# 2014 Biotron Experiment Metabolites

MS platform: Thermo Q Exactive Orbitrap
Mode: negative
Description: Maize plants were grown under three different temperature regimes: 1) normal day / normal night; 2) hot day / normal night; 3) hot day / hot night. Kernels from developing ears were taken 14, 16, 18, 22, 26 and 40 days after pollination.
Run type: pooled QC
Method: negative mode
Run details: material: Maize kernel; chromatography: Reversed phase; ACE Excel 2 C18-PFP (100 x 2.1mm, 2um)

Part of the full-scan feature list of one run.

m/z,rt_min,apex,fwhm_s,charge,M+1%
171.0661,8.89,3.0e5,10,1,10
175.9593,8.93,1.9e5,376,-,-
96.9597,8.94,1.9e5,3,-,-
96.9597,9.00,2.1e5,2,-,-
112.9987,9.03,3.9e5,47,-,-
310.9308,9.05,6.1e5,368,-,-
91.0032,9.08,9.3e6,1,-,-
96.9597,9.10,2.0e5,2,-,-
87.0082,9.13,1.9e5,54,-,-
96.9597,9.16,2.0e5,3,-,-
96.9597,9.18,2.0e5,2,-,-
242.9434,9.22,1.5e6,476,-,-
96.9597,9.26,2.0e5,5,-,-
92.0066,9.31,2.3e5,40,-,-
187.0975,9.33,1.7e6,5,1,10
209.0791,9.34,4.2e5,5,1,10
164.9272,9.36,2.8e5,41,-,-
145.0869,9.41,1.9e5,11,1,8
96.9597,9.43,1.9e5,5,-,-
244.9854,9.46,3.8e5,17,-,-
96.9597,9.49,1.9e5,2,-,-
96.9597,9.53,2.0e5,2,-,-
96.9597,9.57,1.9e5,2,-,-
174.9558,9.60,5.0e6,693,-,-
92.0066,9.60,2.3e5,3,-,-
96.9597,9.64,2.0e5,2,-,-
96.9597,9.66,2.0e5,2,-,-
92.0066,9.74,2.2e5,6,-,-
96.9597,9.74,2.0e5,4,-,-
112.9987,9.77,3.8e5,154,-,-
92.0066,9.79,2.5e5,12,-,-
96.9597,9.82,2.1e5,7,-,-
104.9537,9.89,2.2e5,532,-,-
164.9272,9.92,2.5e5,29,1,4
96.9597,9.92,1.9e5,4,-,-
201.1130,9.97,2.7e5,5,1,12
96.9597,9.98,1.9e5,2,-,-
92.0065,9.99,2.3e5,2,-,-
92.0066,10.01,2.3e5,3,-,-
96.9597,10.01,1.9e5,5,-,-
182.9884,10.03,1.2e6,41,1,4
92.0066,10.05,2.2e5,2,-,-
228.9935,10.06,3.5e5,41,1,7
378.9174,10.09,3.1e5,359,-,-
96.9597,10.17,1.9e5,6,-,-
92.0066,10.19,2.3e5,19,-,-
96.9597,10.22,1.8e5,1,-,-
294.9820,10.23,7.1e5,6,-,-
230.9858,10.24,5.3e5,7,1,6
96.9597,10.27,2.0e5,3,-,-
96.9597,10.35,1.9e5,5,-,-
196.0249,10.39,6.6e5,8,1,10
164.9272,10.45,2.4e5,98,-,-
96.9597,10.46,2.0e5,7,-,-
96.9597,10.50,1.9e5,4,-,-
215.1285,10.55,2.7e5,4,1,13
180.9729,10.59,2.1e6,979,-,-
116.9284,10.62,7.6e5,606,-,-
329.2330,10.63,5.3e5,6,1,19
96.9597,10.63,1.8e5,7,-,-
91.0031,10.64,1.0e7,132,-,-
181.0870,10.65,3.9e5,5,1,11
242.1759,10.69,7.9e5,4,1,14
96.9597,10.83,1.9e5,1,-,-
92.0065,10.86,2.4e5,68,-,-
96.9597,10.90,2.0e5,2,-,-
96.9597,10.97,1.9e5,3,-,-
344.9783,10.98,6.2e5,6,1,8
280.9828,10.99,2.1e5,6,1,8
96.9597,11.03,1.9e5,4,-,-
96.9597,11.08,2.0e5,6,-,-
229.1439,11.11,2.5e5,4,-,-
329.2330,11.18,7.0e5,6,1,19
247.0588,11.22,2.8e5,5,-,-
179.0712,11.24,8.1e5,5,1,11
180.0789,11.24,2.3e5,7,1,10
96.9597,11.26,1.9e5,5,-,-
327.2174,11.27,1.9e5,9,1,24
213.0150,11.30,1.6e6,8,1,7
169.0870,11.32,2.7e5,5,1,10
188.9512,11.44,2.0e5,7,1,10
96.9597,11.53,1.9e5,6,-,-
102.9565,11.56,6.0e5,548,-,-
92.0066,11.60,2.2e5,19,-,-
243.1599,11.63,3.9e5,4,1,13
96.9597,11.66,1.9e5,6,-,-
394.9748,11.66,3.6e5,7,1,9
179.0712,11.67,2.1e5,7,-,-
96.9597,11.75,1.9e5,3,-,-
329.2330,11.78,6.3e5,5,1,21
96.9597,12.06,1.9e5,14,-,-
360.2752,12.10,2.4e5,4,1,19
248.9602,12.13,1.8e6,630,-,-
293.1754,12.22,2.8e6,5,1,19
361.1635,12.22,5.0e5,5,1,21
309.1707,12.29,3.7e5,5,1,17
444.9718,12.30,2.9e5,9,-,-
92.0065,12.31,2.2e5,37,-,-
384.9347,12.38,3.0e5,427,-,-
313.2387,12.39,1.8e5,17,-,-
407.0412,12.46,2.5e6,7,1,18
412.9666,12.46,2.3e5,9,-,-
92.0066,12.50,2.3e5,23,-,-
309.1707,12.61,2.0e5,12,1,17
191.1077,12.70,4.1e5,6,1,14
316.9479,12.70,7.7e5,556,-,-
239.1290,12.73,3.9e5,5,1,16
311.1863,12.79,2.8e5,4,1,20
265.1476,12.80,3.9e6,6,1,13
333.1345,12.81,4.3e5,6,1,14
91.0031,12.84,9.0e6,3,-,-
361.1634,12.86,6.5e5,5,1,18
269.1309,12.86,6.1e5,38,-,-
293.1754,12.87,3.4e6,5,1,20
315.2540,12.90,9.6e5,5,1,20
383.2408,12.90,2.0e5,4,1,22
311.2227,12.92,1.9e5,11,1,23
91.0031,12.95,9.2e6,31,-,-
494.9695,12.95,2.6e5,13,1,11
281.0621,12.99,2.8e5,6,1,10
92.0066,13.01,2.3e5,30,-,-
315.2540,13.08,1.3e6,5,1,22
383.2407,13.08,2.4e5,5,1,23
96.9692,13.22,4.4e5,27,-,-
309.1738,13.23,8.1e5,5,1,18
293.1752,13.25,3.5e5,6,1,20
224.0926,13.28,2.5e6,5,1,12
353.2005,13.39,4.7e5,5,1,17
313.2386,13.39,2.8e5,6,1,18
194.0818,13.40,6.7e6,5,1,11
91.0031,13.44,8.8e6,11,-,-
285.2068,13.45,3.6e5,5,1,17
397.2264,13.48,2.3e5,5,1,21
164.9569,13.53,3.5e5,73,-,-
92.0066,13.53,2.1e5,17,-,-
311.1681,13.55,2.0e5,10,1,19
544.9669,13.58,1.9e5,13,-,-
91.0031,13.62,8.4e6,3,-,-
277.1437,13.66,6.2e5,5,1,19
96.9692,13.66,3.9e5,40,-,-
229.0091,13.69,1.2e6,5,1,9
92.0066,13.70,2.0e5,24,-,-
91.0031,13.72,8.7e6,13,-,-
313.2386,13.81,3.6e5,5,1,18
91.0031,13.86,8.5e6,4,-,-
409.0366,13.89,2.6e6,8,1,18
293.1789,13.90,2.5e6,6,1,15
361.1669,13.90,2.6e5,6,1,18
91.0031,13.95,8.4e6,5,-,-
311.2227,14.02,3.0e5,7,1,22
91.0031,14.02,8.5e6,17,-,-
221.1547,14.09,4.0e6,5,1,16
325.1839,14.13,2.8e5,31,1,21
337.2054,14.30,4.6e5,5,1,17
96.9692,14.31,3.1e5,24,-,-
233.1544,14.33,5.7e5,5,1,15
339.1991,14.33,4.1e5,21,-,-
92.0065,14.35,1.9e5,34,-,-
265.1265,14.36,2.2e5,6,1,19
381.2313,14.45,2.9e5,5,1,20
307.1949,14.46,2.0e5,6,1,16
91.0031,14.48,8.2e6,23,-,-
96.9692,14.72,2.4e5,138,-,-
295.2271,14.72,8.3e5,5,1,21
91.0031,14.84,7.5e6,14,-,-
140.9861,14.85,1.9e5,9,-,-
311.2017,14.97,8.7e5,5,1,23
140.9861,14.97,1.9e5,5,-,-
321.2104,15.01,2.5e5,7,1,17
91.0031,15.07,7.4e6,6,1,2
91.0032,15.11,7.0e6,1,-,-
783.4976,15.12,2.1e5,54,-,-
716.5145,15.12,3.2e5,53,-,-
782.4948,15.16,4.9e5,54,-,-
140.9861,15.16,2.0e5,4,-,-
91.0031,15.19,7.1e6,8,-,-
714.5084,15.21,2.9e6,53,1,43
271.2274,15.21,2.4e5,5,1,18
140.9861,15.24,1.9e5,3,-,-
269.2121,15.25,2.9e5,5,1,20
295.2271,15.25,3.2e5,6,-,-
91.0031,15.27,7.2e6,4,-,-
91.0032,15.28,7.0e6,2,-,-
140.9861,15.31,1.9e5,2,-,-
91.0031,15.31,6.9e6,2,-,-
140.9861,15.34,1.9e5,2,-,-
250.1445,15.35,5.2e5,5,1,16
831.5966,15.39,5.6e5,169,-,-
91.0031,15.40,7.1e6,8,-,-
830.5911,15.52,1.1e6,174,-,-
140.9861,15.52,1.9e5,7,-,-
91.0031,15.52,6.6e6,1,-,-
295.2271,15.52,3.8e5,7,1,21
802.5599,15.54,3.7e5,185,-,-
91.0031,15.55,6.8e6,4,-,-
832.6043,15.58,2.9e5,169,-,-
91.0031,15.59,6.6e6,4,-,-
91.0032,15.61,6.3e6,2,-,-
140.9861,15.63,2.0e5,6,-,-
827.5626,15.66,2.3e5,121,-,-
140.9861,15.68,2.0e5,7,-,-
91.0031,15.78,6.6e6,10,-,-
140.9861,15.82,2.0e5,3,-,-
140.9861,15.86,2.1e5,4,-,-
826.5600,15.88,4.7e5,125,-,-
91.0031,15.91,6.4e6,6,-,-
140.9861,15.93,1.9e5,4,-,-
823.5577,16.00,4.3e6,29,-,-
825.5624,16.00,6.6e5,28,-,-
140.9861,16.00,1.9e5,4,-,-
892.5467,16.03,2.3e5,28,-,-
91.0031,16.04,6.6e6,8,1,2
824.5620,16.05,2.2e6,29,-,-
891.5475,16.06,4.1e5,28,-,-
140.9861,16.12,2.0e5,10,-,-
91.0031,16.15,6.4e6,15,-,-
140.9861,16.28,2.1e5,7,-,-
140.9861,16.31,2.0e5,2,-,-
91.0031,16.32,6.3e6,4,-,-
140.9861,16.35,2.1e5,5,-,-
533.1820,16.37,2.3e5,8,1,31
140.9861,16.41,2.1e5,3,-,-
106.0408,16.45,2.5e5,1,-,-
142.9817,16.48,1.9e5,3,-,-
91.0031,16.51,6.2e6,10,-,-
140.9861,16.51,2.0e5,5,-,-
140.9861,16.54,2.1e5,5,-,-
91.0031,16.55,6.1e6,3,-,-
140.9861,16.60,2.1e5,2,-,-
142.9817,16.61,1.9e5,5,-,-
140.9861,16.66,2.1e5,8,-,-
157.0115,16.67,2.3e5,183,-,-
142.9817,16.67,2.1e5,4,-,-
91.0031,16.70,7.1e6,9,-,-
142.9817,16.73,2.1e5,3,-,-
129.9757,16.76,3.3e5,244,-,-
91.0031,16.78,7.8e6,6,-,-
113.9887,16.79,3.7e5,634,-,-
142.9817,16.82,2.2e5,11,-,-
91.0031,16.83,7.9e6,4,-,-
91.0031,16.85,7.9e6,2,-,-
112.9854,16.88,1.7e7,645,-,-
104.9537,16.89,1.9e5,61,-,-
814.6032,16.91,5.9e5,12,1,56
89.0240,16.92,2.3e5,155,-,-
112.9986,16.96,2.3e5,15,-,-
92.0065,16.96,1.9e5,21,-,-
91.0031,16.99,8.3e6,8,-,-
745.5036,17.00,5.4e5,18,1,41
91.0031,17.01,7.8e6,1,-,-
83.0246,17.01,1.3e7,1,-,-
107.0360,17.02,3.8e6,2,1,5
149.0468,17.02,1.2e6,2,-,-
160.0626,17.02,5.7e5,2,-,-
163.0623,17.02,3.6e5,2,-,-
137.0466,17.02,2.3e5,2,-,-
98.0356,17.02,2.1e5,2,-,-
106.0408,17.02,9.5e6,2,-,-
127.9440,17.02,6.4e5,4,-,-
171.9336,17.02,6.3e5,4,-,-
190.9280,17.02,3.0e5,4,-,-
174.0782,17.02,2.1e5,2,-,-
146.9385,17.03,3.0e5,4,-,-
108.0565,17.06,8.3e5,2,-,-
96.0325,17.06,7.8e5,5,-,-
80.9162,17.06,7.0e5,7,-,-
78.9182,17.06,6.0e5,10,-,-
212.9367,17.06,4.6e5,2,-,-
168.9469,17.06,2.9e5,2,-,-
99.9254,17.06,2.1e5,10,-,-
116.0253,17.06,2.7e7,6,1,6
83.0245,17.06,2.3e7,3,1,3
90.0093,17.06,2.2e7,2,1,4
131.0362,17.06,2.1e7,3,1,6
92.0250,17.06,1.6e7,6,1,4
106.0408,17.06,1.6e7,4,1,6
117.0205,17.06,1.4e7,4,1,5
141.0206,17.06,9.9e6,4,1,6
118.0410,17.06,9.8e6,7,1,6
89.0140,17.06,9.2e6,14,-,-
130.0410,17.06,8.7e6,5,1,7
120.0203,17.06,7.9e6,4,1,5
103.0173,17.06,7.2e6,8,-,-
145.0517,17.06,6.3e6,3,1,7
122.0359,17.06,6.2e6,2,1,5
155.0361,17.06,5.9e6,4,1,7
144.0441,17.06,5.8e6,4,1,6
114.0097,17.06,5.7e6,10,-,-
143.0361,17.06,5.7e6,4,1,9
110.0357,17.06,5.6e6,2,1,4
105.0330,17.06,5.3e6,4,-,-
157.0516,17.06,4.9e6,4,1,8
108.0201,17.06,4.7e6,3,1,4
104.0252,17.06,4.6e6,7,1,5
129.0332,17.06,4.6e6,6,1,7
118.0046,17.06,4.5e6,4,1,5
130.0283,17.06,4.5e6,4,-,-
91.0296,17.06,4.0e6,8,1,5
134.0360,17.06,3.9e6,3,1,6
119.0489,17.06,3.9e6,4,1,6
142.0157,17.06,3.9e6,4,1,6
121.0281,17.06,3.7e6,4,1,5
93.0089,17.06,3.7e6,4,1,4
142.0410,17.06,3.7e6,6,1,8
128.0129,17.06,3.7e6,7,1,6
156.0314,17.06,3.7e6,3,1,8
132.0202,17.06,3.6e6,3,1,6
170.0471,17.06,3.0e6,3,1,7
133.0519,17.06,3.0e6,3,1,7
107.0248,17.06,2.8e6,4,1,6
117.0331,17.06,2.7e6,10,-,-
115.0300,17.06,2.6e6,10,-,-
158.0471,17.06,2.5e6,2,1,7
144.0203,17.06,2.4e6,4,1,6
154.0285,17.06,2.2e6,6,-,-
142.0282,17.06,2.1e6,6,1,7
182.0470,17.06,2.1e6,4,1,10
167.0360,17.06,2.0e6,6,1,8
132.0565,17.06,2.0e6,4,1,6
120.0566,17.06,2.0e6,4,1,8
119.0362,17.06,1.9e6,4,1,4
146.0359,17.06,1.9e6,4,1,6
169.0515,17.06,1.9e6,4,-,-
159.0310,17.06,1.9e6,3,1,7
168.0314,17.06,1.9e6,3,1,7
147.0310,17.06,1.9e6,2,1,6
80.0009,17.06,1.8e6,7,-,-
168.0439,17.06,1.7e6,6,1,9
161.0465,17.06,1.6e6,3,1,6
132.0313,17.06,1.6e6,3,-,-
124.0277,17.06,1.6e6,5,-,-
184.0624,17.06,1.5e6,3,1,9
107.0123,17.06,1.5e6,3,-,-
172.0625,17.06,1.5e6,3,1,11
144.0564,17.06,1.5e6,4,1,9
104.0126,17.06,1.4e6,8,-,-
158.0358,17.06,1.4e6,3,-,-
95.0247,17.06,1.4e6,5,-,-
159.0673,17.06,1.3e6,3,1,8
144.0312,17.06,1.3e6,3,-,-
166.0158,17.06,1.3e6,4,-,-
169.0390,17.06,1.3e6,4,1,8
165.0203,17.06,1.2e6,7,1,9
158.0594,17.06,1.2e6,4,-,-
79.0170,17.06,1.2e6,8,-,-
88.0061,17.06,1.2e6,1,-,-
181.0517,17.06,1.1e6,5,1,10
180.0312,17.06,1.1e6,4,1,10
145.0281,17.06,1.1e6,6,-,-
109.0404,17.06,1.1e6,4,-,-
145.0154,17.06,1.0e6,4,-,-
135.0312,17.06,1.0e6,2,-,-
93.0202,17.06,1.0e6,4,-,-
148.9446,17.06,1.0e6,3,-,-
143.0486,17.06,1.0e6,7,1,9
196.0625,17.06,1.0e6,4,-,-
150.0307,17.06,9.9e5,2,-,-
82.0166,17.06,9.8e5,4,-,-
173.0465,17.06,9.7e5,2,-,-
133.0155,17.06,9.5e5,2,-,-
124.0152,17.06,9.3e5,2,-,-
121.0042,17.06,9.2e5,7,-,-
109.0041,17.06,9.2e5,4,-,-
129.0207,17.06,9.2e5,6,-,-
133.0280,17.06,9.2e5,4,-,-
156.0439,17.06,9.1e5,4,-,-
148.0514,17.06,9.0e5,3,-,-
171.0674,17.06,8.6e5,4,-,-
111.0199,17.06,8.5e5,5,-,-
123.0200,17.06,8.4e5,4,-,-
152.9391,17.06,8.3e5,6,-,-
99.0197,17.06,8.3e5,3,-,-
136.0515,17.06,8.2e5,3,-,-
171.0310,17.06,8.2e5,3,-,-
194.0470,17.06,8.0e5,4,-,-
94.0042,17.06,8.0e5,5,-,-
155.0236,17.06,7.9e5,4,-,-
183.0546,17.06,7.9e5,4,-,-
80.0248,17.06,7.8e5,6,-,-
124.0516,17.06,7.8e5,4,-,-
156.0565,17.06,7.5e5,5,-,-
140.0127,17.06,7.3e5,9,-,-
183.0422,17.06,7.3e5,2,-,-
147.0674,17.06,7.2e5,5,-,-
160.0389,17.06,7.1e5,2,-,-
121.0408,17.06,7.0e5,4,-,-
108.9492,17.06,6.8e5,7,-,-
197.0577,17.06,6.7e5,2,-,-
179.0359,17.06,6.5e5,7,-,-
167.9391,17.06,6.5e5,3,-,-
174.0417,17.06,5.9e5,2,-,-
185.0464,17.06,5.7e5,3,-,-
183.0672,17.06,5.6e5,4,-,-
94.0406,17.06,5.1e5,6,-,-
195.0419,17.06,5.1e5,3,-,-
171.0549,17.06,5.1e5,3,-,-
193.9421,17.06,5.0e5,2,-,-
153.0204,17.06,5.0e5,9,-,-
192.0313,17.06,4.9e5,6,-,-
183.0310,17.06,4.9e5,4,-,-
